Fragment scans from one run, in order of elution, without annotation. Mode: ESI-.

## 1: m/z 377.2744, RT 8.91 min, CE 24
51.038 / 67, 267.702 / 70, 286.164 / 100, 298.874 / 87, 359.029 / 80

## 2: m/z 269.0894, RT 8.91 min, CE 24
59.013 / 100, 63.032 / 14, 186.198 / 18, 190.087 / 16, 237.870 / 23,
251.896 / 16, 267.233 / 81

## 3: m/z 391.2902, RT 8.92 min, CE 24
59.013 / 100

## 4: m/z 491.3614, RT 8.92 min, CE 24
61.048 / 89, 177.123 / 84, 192.083 / 95, 233.017 / 100, 469.127 / 100

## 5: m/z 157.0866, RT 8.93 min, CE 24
57.974 / 7, 98.938 / 6, 100.932 / 28, 113.096 / 4, 113.925 / 25,
115.920 / 100, 116.927 / 5, 157.086 / 15

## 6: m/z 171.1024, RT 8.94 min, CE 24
57.033 / 7, 61.987 / 13, 69.898 / 8, 89.023 / 13, 125.892 / 16,
127.112 / 23, 133.844 / 9, 135.145 / 10, 141.066 / 9, 168.989 / 18,
171.102 / 100

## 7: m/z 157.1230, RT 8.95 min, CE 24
57.974 / 7, 59.012 / 7, 89.023 / 4, 98.938 / 8, 100.932 / 32,
113.925 / 30, 115.920 / 100, 157.123 / 49

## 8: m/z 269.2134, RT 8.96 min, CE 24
59.013 / 64, 92.074 / 14, 129.149 / 10, 136.919 / 13, 243.740 / 12,
267.233 / 26, 269.214 / 100

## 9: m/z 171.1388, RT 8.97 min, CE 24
61.987 / 23, 83.024 / 17, 89.023 / 23, 125.891 / 25, 127.112 / 47,
134.865 / 10, 153.091 / 12, 154.947 / 18, 168.835 / 11, 169.123 / 13,
171.139 / 100

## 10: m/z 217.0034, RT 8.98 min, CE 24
59.013 / 100, 61.987 / 53, 61.990 / 17, 87.063 / 17, 159.841 / 16,
170.887 / 19, 171.885 / 80, 174.992 / 52, 215.010 / 46, 217.003 / 34

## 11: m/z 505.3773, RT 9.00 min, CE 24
59.013 / 100, 92.073 / 28, 98.851 / 9, 178.989 / 10, 193.766 / 10,
195.195 / 10, 311.893 / 9

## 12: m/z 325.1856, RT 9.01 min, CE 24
75.984 / 1, 133.938 / 1, 206.257 / 1, 223.814 / 1, 325.185 / 100

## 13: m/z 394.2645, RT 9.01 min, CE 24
59.013 / 100, 60.016 / 8, 61.987 / 35, 149.882 / 7, 258.279 / 6,
311.166 / 11

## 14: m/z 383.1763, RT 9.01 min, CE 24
59.013 / 100, 92.076 / 16, 100.950 / 12, 190.859 / 14, 297.154 / 20,
323.155 / 14, 348.763 / 14, 364.433 / 15

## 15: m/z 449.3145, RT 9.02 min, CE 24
65.745 / 68, 66.010 / 68, 68.595 / 68, 88.602 / 73, 92.075 / 100,
107.588 / 74, 163.520 / 73, 235.365 / 74, 398.319 / 93

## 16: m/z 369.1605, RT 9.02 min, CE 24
61.987 / 56, 85.936 / 66, 116.991 / 61, 252.741 / 64, 311.170 / 100

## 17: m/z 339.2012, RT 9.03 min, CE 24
92.075 / 4, 163.086 / 1, 172.923 / 1, 339.201 / 100

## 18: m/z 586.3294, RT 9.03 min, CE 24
61.987 / 100, 89.875 / 14, 117.153 / 11, 253.028 / 12, 255.232 / 14,
299.935 / 13, 308.139 / 13, 406.455 / 13, 419.228 / 15

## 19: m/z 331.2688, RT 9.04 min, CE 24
50.404 / 16, 118.301 / 15, 142.827 / 16, 143.416 / 17, 331.269 / 100

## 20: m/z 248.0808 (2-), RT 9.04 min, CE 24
50.287 / 11, 61.987 / 21, 68.604 / 15, 72.210 / 11, 72.513 / 12,
96.711 / 12, 151.287 / 13, 248.080 / 100

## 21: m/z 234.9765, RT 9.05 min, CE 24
59.013 / 100, 175.961 / 5, 191.984 / 6, 207.952 / 6, 233.154 / 6

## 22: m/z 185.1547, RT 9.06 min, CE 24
59.012 / 11, 61.987 / 11, 92.075 / 17, 105.020 / 11, 115.920 / 30,
116.096 / 12, 116.927 / 14, 141.128 / 18, 185.154 / 100

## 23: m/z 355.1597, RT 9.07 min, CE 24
63.066 / 8, 92.075 / 12, 92.888 / 7, 116.928 / 45, 130.963 / 9,
207.834 / 8, 355.159 / 100

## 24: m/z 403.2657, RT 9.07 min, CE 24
61.987 / 17, 71.044 / 10, 269.034 / 18, 346.404 / 14, 365.742 / 15,
403.266 / 100

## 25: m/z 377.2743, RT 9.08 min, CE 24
60.460 / 82, 61.355 / 71, 64.159 / 71, 67.679 / 65, 80.582 / 75,
82.065 / 80, 103.937 / 79, 160.559 / 71, 183.514 / 79, 277.547 / 100,
357.140 / 91

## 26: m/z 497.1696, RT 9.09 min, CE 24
127.034 / 39, 185.228 / 45, 291.723 / 47, 368.312 / 52, 497.167 / 100

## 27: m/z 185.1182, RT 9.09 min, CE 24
59.012 / 16, 61.987 / 15, 93.121 / 12, 115.920 / 42, 141.091 / 13,
185.118 / 100

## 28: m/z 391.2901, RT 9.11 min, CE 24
59.013 / 100

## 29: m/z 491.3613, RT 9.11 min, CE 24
61.987 / 100, 62.972 / 39, 150.093 / 45, 177.877 / 49, 202.971 / 44,
241.866 / 51, 249.857 / 55

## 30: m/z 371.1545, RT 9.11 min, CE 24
73.892 / 9, 92.074 / 23, 115.920 / 38, 166.205 / 13, 339.165 / 43,
371.155 / 100

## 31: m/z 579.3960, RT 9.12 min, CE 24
61.987 / 31, 155.057 / 8, 255.233 / 100, 256.052 / 8, 256.238 / 15,
419.341 / 8, 450.484 / 7

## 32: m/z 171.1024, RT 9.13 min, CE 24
61.987 / 25, 89.023 / 18, 92.076 / 11, 109.038 / 8, 117.985 / 8,
120.138 / 8, 125.891 / 19, 127.112 / 37, 134.864 / 19, 154.947 / 11,
168.836 / 14, 168.989 / 22, 169.086 / 11, 171.102 / 100

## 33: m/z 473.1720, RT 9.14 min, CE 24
54.085 / 24, 61.987 / 100, 75.055 / 27, 92.074 / 45, 232.773 / 28,
255.234 / 30, 294.980 / 29, 341.076 / 72, 383.121 / 60

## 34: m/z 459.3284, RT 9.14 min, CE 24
92.075 / 27, 103.951 / 28, 129.910 / 27, 186.785 / 27, 262.065 / 25,
459.328 / 100

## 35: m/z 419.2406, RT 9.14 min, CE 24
59.012 / 90, 92.075 / 66, 141.016 / 50, 176.181 / 32, 255.233 / 100,
257.870 / 32, 287.946 / 31, 337.238 / 62, 361.164 / 36, 369.050 / 36,
374.188 / 57

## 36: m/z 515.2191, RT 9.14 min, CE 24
61.987 / 37, 163.055 / 24, 169.985 / 22, 261.244 / 27, 383.120 / 100,
384.121 / 37

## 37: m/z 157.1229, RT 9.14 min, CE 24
57.974 / 4, 59.012 / 5, 98.938 / 5, 100.932 / 28, 113.925 / 20,
115.920 / 100, 116.927 / 4, 157.123 / 31

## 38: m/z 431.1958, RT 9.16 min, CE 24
59.012 / 38, 89.039 / 30, 255.234 / 51, 374.022 / 36, 431.193 / 100

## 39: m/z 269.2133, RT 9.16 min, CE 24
59.013 / 89, 67.019 / 10, 145.130 / 11, 183.218 / 12, 237.871 / 15,
265.310 / 11, 267.232 / 23, 269.213 / 100

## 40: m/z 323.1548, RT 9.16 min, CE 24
74.024 / 10, 92.074 / 13, 108.083 / 10, 191.057 / 16, 255.233 / 100,
256.237 / 15, 323.157 / 43

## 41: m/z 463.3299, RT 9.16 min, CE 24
53.444 / 9, 53.633 / 9, 57.101 / 10, 59.013 / 100, 61.987 / 48,
69.754 / 10, 82.691 / 11, 89.290 / 11, 116.474 / 12, 119.777 / 12,
122.440 / 12, 153.847 / 14, 165.254 / 12, 176.433 / 12

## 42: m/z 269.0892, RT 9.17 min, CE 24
51.082 / 13, 59.012 / 100, 66.922 / 11, 90.114 / 13, 92.073 / 18,
123.092 / 14, 194.119 / 12, 237.869 / 24, 267.234 / 37

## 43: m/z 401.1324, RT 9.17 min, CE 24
51.912 / 14, 247.910 / 18, 256.986 / 17, 269.034 / 100, 275.779 / 18

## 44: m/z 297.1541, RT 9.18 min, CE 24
86.102 / 2, 297.154 / 100

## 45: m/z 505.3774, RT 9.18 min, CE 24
59.013 / 100, 61.987 / 10, 70.990 / 7, 92.074 / 26, 121.925 / 10,
194.837 / 10, 208.949 / 11, 496.571 / 10

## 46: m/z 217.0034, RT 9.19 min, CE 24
54.972 / 9, 59.013 / 64, 61.987 / 34, 64.974 / 11, 78.947 / 9,
125.891 / 18, 131.065 / 10, 170.887 / 16, 171.885 / 100, 174.992 / 31,
199.851 / 26, 215.010 / 33, 215.052 / 13, 217.003 / 32

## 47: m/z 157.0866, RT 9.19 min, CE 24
57.974 / 5, 59.012 / 5, 98.938 / 6, 100.932 / 29, 113.925 / 22,
115.920 / 100, 116.927 / 4, 157.087 / 13

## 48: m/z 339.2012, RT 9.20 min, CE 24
61.987 / 6, 67.973 / 1, 244.949 / 1, 255.233 / 5, 339.201 / 100

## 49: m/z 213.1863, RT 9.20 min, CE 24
61.892 / 4, 61.987 / 14, 65.068 / 5, 74.068 / 4, 87.018 / 5,
92.076 / 6, 121.865 / 5, 167.872 / 7, 168.989 / 13, 169.159 / 7,
180.034 / 6, 180.859 / 14, 199.206 / 5, 213.186 / 100

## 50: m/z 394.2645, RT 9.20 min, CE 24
59.013 / 100, 60.016 / 7, 61.987 / 30, 99.967 / 7, 134.926 / 6,
136.096 / 7, 262.770 / 7, 311.169 / 15, 325.186 / 8

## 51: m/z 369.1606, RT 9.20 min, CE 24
67.988 / 78, 92.075 / 89, 97.889 / 81, 289.746 / 100

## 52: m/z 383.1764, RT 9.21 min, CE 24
59.013 / 100, 65.034 / 10, 85.899 / 10, 92.073 / 17, 129.998 / 12,
192.003 / 11, 240.789 / 10, 297.156 / 11, 300.265 / 10, 305.086 / 13,
323.155 / 23

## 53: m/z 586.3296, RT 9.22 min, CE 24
61.987 / 73, 185.867 / 9, 255.234 / 100, 329.988 / 10, 444.175 / 9

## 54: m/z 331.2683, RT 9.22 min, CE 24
51.237 / 12, 56.137 / 13, 72.241 / 12, 75.559 / 13, 92.076 / 25,
331.267 / 100

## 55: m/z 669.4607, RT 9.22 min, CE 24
50.965 / 66, 187.098 / 100, 189.906 / 64, 196.086 / 64, 476.575 / 81,
499.362 / 91, 537.132 / 75, 669.461 / 80

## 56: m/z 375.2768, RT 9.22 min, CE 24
50.904 / 77, 56.807 / 75, 60.708 / 78, 64.582 / 81, 80.380 / 82,
80.453 / 85, 97.346 / 91, 114.793 / 92, 136.708 / 93, 360.550 / 100

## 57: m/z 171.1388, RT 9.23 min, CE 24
59.012 / 10, 61.987 / 17, 71.049 / 11, 89.023 / 18, 125.891 / 29,
127.112 / 19, 154.947 / 22, 169.087 / 12, 171.139 / 100

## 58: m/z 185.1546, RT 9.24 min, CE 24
61.987 / 17, 77.092 / 17, 90.083 / 12, 115.920 / 48, 116.927 / 25,
139.112 / 13, 185.154 / 100

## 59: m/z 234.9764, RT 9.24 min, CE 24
59.013 / 100, 191.984 / 6, 207.952 / 5

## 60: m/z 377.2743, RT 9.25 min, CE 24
208.775 / 74, 276.963 / 78, 308.302 / 91, 345.312 / 100

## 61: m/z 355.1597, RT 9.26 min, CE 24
61.987 / 14, 92.075 / 19, 115.920 / 12, 116.927 / 44, 201.845 / 13,
286.169 / 14, 355.159 / 100

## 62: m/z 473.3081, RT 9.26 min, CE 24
61.987 / 43, 125.088 / 23, 191.783 / 21, 255.086 / 22, 341.073 / 46,
353.703 / 19, 369.755 / 23, 473.309 / 100

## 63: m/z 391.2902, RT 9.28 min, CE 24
59.013 / 100

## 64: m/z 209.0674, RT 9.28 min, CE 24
59.012 / 14, 61.987 / 30, 76.969 / 30, 83.968 / 17, 91.921 / 16,
119.961 / 33, 143.188 / 16, 147.192 / 13, 167.117 / 17, 176.858 / 28,
177.861 / 24, 191.056 / 42, 209.068 / 100

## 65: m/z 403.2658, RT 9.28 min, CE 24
51.943 / 12, 66.900 / 14, 153.859 / 13, 269.035 / 20, 403.264 / 100

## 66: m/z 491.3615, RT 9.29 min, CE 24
61.987 / 100, 66.326 / 62, 69.554 / 57, 71.373 / 65, 73.669 / 52,
77.804 / 66, 83.720 / 63, 114.976 / 73, 121.254 / 65, 130.441 / 66,
171.800 / 73, 313.577 / 68

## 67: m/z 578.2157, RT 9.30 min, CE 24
61.987 / 100, 92.074 / 23, 138.020 / 16, 139.025 / 19, 156.049 / 17,
191.117 / 16, 255.233 / 22, 375.739 / 16

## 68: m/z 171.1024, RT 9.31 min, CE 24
59.013 / 8, 61.987 / 9, 83.024 / 15, 85.977 / 7, 89.023 / 8,
99.906 / 8, 125.096 / 13, 125.892 / 27, 127.112 / 24, 168.988 / 10,
171.102 / 100

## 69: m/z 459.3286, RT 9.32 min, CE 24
51.629 / 23, 54.073 / 24, 78.574 / 25, 79.338 / 26, 190.540 / 36,
459.329 / 100

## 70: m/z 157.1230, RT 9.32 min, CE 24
57.974 / 5, 59.012 / 5, 98.938 / 7, 100.932 / 30, 113.925 / 22,
115.920 / 100, 157.123 / 37

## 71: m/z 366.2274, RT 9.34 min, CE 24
61.987 / 100, 110.099 / 9, 176.863 / 9, 194.972 / 9

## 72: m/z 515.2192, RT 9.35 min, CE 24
92.073 / 38, 100.095 / 32, 217.987 / 31, 254.816 / 32, 367.086 / 34,
383.121 / 100, 384.122 / 50, 404.935 / 36

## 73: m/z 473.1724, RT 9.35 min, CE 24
61.987 / 100, 64.057 / 22, 111.944 / 23, 127.000 / 30, 154.169 / 24,
174.985 / 25, 218.885 / 29, 341.073 / 67, 421.930 / 26

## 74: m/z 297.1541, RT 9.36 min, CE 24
93.954 / 3, 183.013 / 3, 297.154 / 100

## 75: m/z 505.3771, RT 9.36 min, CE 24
59.013 / 100, 61.987 / 7, 64.039 / 6, 68.016 / 5, 92.073 / 7,
142.009 / 7, 173.978 / 6, 187.179 / 6, 349.737 / 6, 469.413 / 7,
474.157 / 7

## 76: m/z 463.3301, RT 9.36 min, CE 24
59.013 / 100, 61.987 / 57, 76.056 / 9, 92.075 / 27, 107.147 / 10,
134.995 / 10

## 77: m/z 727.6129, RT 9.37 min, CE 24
86.027 / 12, 108.848 / 12, 114.083 / 13, 239.778 / 13, 279.234 / 33,
281.249 / 100, 282.252 / 14, 342.225 / 14, 370.066 / 12, 718.191 / 17

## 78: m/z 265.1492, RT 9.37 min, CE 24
61.987 / 24, 92.073 / 25, 166.156 / 18, 265.147 / 100

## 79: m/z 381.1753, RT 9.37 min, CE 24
71.099 / 10, 99.925 / 17, 107.024 / 11, 116.927 / 29, 139.874 / 11,
297.155 / 18, 311.170 / 16, 338.400 / 11, 381.175 / 100

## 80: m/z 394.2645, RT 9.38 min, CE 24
55.075 / 5, 59.013 / 100, 61.987 / 28, 64.946 / 5, 92.075 / 7,
121.890 / 6, 311.169 / 12, 325.186 / 11

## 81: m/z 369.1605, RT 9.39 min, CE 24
60.916 / 38, 61.987 / 37, 92.073 / 100, 146.150 / 44, 295.232 / 42,
366.926 / 40

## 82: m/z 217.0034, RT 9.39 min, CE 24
59.013 / 84, 61.987 / 53, 94.978 / 13, 101.049 / 13, 116.927 / 17,
125.891 / 22, 149.955 / 15, 170.887 / 28, 171.885 / 100, 174.992 / 39,
199.850 / 24, 215.010 / 32, 217.004 / 30

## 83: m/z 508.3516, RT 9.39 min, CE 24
59.012 / 54, 61.987 / 100, 69.087 / 16, 128.063 / 17, 295.920 / 19,
476.153 / 19, 477.158 / 24, 498.512 / 19

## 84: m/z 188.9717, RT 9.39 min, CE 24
57.001 / 10, 59.012 / 22, 61.987 / 24, 94.944 / 11, 121.029 / 18,
144.865 / 13, 159.015 / 26, 160.976 / 100, 188.970 / 17

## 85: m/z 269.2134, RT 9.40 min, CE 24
58.051 / 10, 58.969 / 10, 59.013 / 100, 152.114 / 12, 237.871 / 20,
269.213 / 82

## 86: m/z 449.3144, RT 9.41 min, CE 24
61.987 / 100, 63.016 / 55, 92.071 / 71, 92.076 / 93, 97.100 / 65,
143.173 / 69, 291.883 / 64, 350.214 / 72

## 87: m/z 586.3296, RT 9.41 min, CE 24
61.987 / 100, 74.929 / 9, 150.191 / 10, 255.233 / 32, 284.114 / 10

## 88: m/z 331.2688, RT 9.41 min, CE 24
55.983 / 15, 57.059 / 16, 73.924 / 19, 92.075 / 37, 182.094 / 20,
331.268 / 100

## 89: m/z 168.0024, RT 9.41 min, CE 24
61.987 / 75, 68.994 / 17, 83.024 / 100, 125.096 / 18, 144.865 / 13

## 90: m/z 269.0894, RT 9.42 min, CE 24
53.076 / 11, 59.013 / 100, 92.076 / 19, 143.837 / 15, 237.870 / 25,
267.233 / 26

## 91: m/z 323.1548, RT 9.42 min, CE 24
51.002 / 20, 191.057 / 53, 255.234 / 56, 323.156 / 100

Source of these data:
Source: Homo sapiens
Mass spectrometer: Thermo Q Exactive Orbitrap
Genotype: IFITM3 overexpression
Strain: THP1
Material: cultured cells
This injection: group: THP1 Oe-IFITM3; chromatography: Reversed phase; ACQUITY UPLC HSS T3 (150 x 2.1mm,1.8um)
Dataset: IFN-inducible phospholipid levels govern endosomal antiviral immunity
